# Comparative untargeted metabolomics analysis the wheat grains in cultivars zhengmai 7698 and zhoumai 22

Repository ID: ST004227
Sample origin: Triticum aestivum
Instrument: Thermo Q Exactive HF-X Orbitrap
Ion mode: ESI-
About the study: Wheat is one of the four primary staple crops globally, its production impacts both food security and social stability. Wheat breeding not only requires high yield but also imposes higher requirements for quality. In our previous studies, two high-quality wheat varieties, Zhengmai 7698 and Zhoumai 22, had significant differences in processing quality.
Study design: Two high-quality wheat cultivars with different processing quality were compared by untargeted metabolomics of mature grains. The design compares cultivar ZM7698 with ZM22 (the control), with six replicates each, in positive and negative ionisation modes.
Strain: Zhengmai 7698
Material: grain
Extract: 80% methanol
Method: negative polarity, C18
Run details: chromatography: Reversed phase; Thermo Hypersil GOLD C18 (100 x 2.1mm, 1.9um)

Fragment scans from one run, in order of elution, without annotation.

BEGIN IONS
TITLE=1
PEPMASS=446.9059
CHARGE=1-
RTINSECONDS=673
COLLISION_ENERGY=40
118.9662 26
146.9604 452
174.9555 999
213.9237 344
242.9432 427
300.9921 93
310.9328 40
END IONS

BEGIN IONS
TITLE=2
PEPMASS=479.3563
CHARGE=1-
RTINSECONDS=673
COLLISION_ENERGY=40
63.0828 23
126.0336 27
159.1299 24
199.1627 29
206.8999 72
274.8889 78
300.9965 132
321.3111 31
334.0090 25
337.1916 82
351.2037 69
473.3929 31
479.3568 999
END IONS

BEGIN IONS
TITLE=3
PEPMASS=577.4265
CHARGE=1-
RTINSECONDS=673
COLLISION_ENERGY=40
105.0336 46
110.9743 21
111.9354 26
133.0288 295
174.9556 28
177.0186 35
277.9715 21
301.0052 57
304.9151 24
323.7816 21
362.2162 24
562.4047 237
577.4268 999
END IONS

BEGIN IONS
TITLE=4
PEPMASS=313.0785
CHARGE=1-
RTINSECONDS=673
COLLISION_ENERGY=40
74.9896 271
91.0209 999
93.0007 72
97.0900 41
174.9577 44
218.2385 40
233.1841 45
252.9921 81
297.0502 60
300.9872 386
END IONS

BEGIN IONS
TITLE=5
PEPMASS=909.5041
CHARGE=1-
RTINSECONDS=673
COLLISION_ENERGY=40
225.8692 112
232.8917 101
259.8522 107
300.9873 999
351.2642 104
711.1412 232
821.9045 105
END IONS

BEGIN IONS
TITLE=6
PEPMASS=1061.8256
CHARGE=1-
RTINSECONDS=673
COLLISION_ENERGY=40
153.8421 134
279.2330 585
283.2639 999
295.8903 139
300.9792 352
301.0141 232
956.8699 151
1037.2207 133
END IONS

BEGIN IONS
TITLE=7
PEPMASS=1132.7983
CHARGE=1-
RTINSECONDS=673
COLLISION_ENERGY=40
95.0911 164
218.0065 193
300.9419 227
301.0023 999
591.7422 189
616.2433 199
END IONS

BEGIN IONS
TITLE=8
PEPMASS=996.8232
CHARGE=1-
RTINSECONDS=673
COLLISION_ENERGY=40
207.0641 125
301.0026 999
366.4185 143
438.0973 154
559.8442 171
709.9948 312
END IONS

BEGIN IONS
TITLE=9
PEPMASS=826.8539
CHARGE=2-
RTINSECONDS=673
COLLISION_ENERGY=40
115.5727 110
172.9326 102
190.8627 91
192.7335 108
214.9431 999
214.9686 559
279.2339 708
280.2364 404
281.2397 245
300.9751 178
459.9106 115
766.5389 323
1601.4083 128
END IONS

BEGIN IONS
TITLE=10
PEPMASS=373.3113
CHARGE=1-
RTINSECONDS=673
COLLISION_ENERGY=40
81.0334 15
122.0364 11
135.0454 7
213.8620 28
213.8866 5
301.0054 7
331.3011 44
373.3113 999
END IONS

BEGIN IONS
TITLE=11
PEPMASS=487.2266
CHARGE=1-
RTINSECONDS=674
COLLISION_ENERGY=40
97.9569 36
112.9845 998
180.9741 78
203.9070 37
283.2644 881
301.0059 158
351.2517 999
374.2314 42
419.2443 62
END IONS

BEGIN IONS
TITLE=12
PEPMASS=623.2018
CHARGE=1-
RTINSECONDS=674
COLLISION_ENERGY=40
51.9682 138
54.0486 150
59.0628 157
59.0840 154
61.0426 155
112.9846 999
283.2673 204
300.9697 599
301.0146 532
351.2539 394
386.1570 155
419.2403 161
END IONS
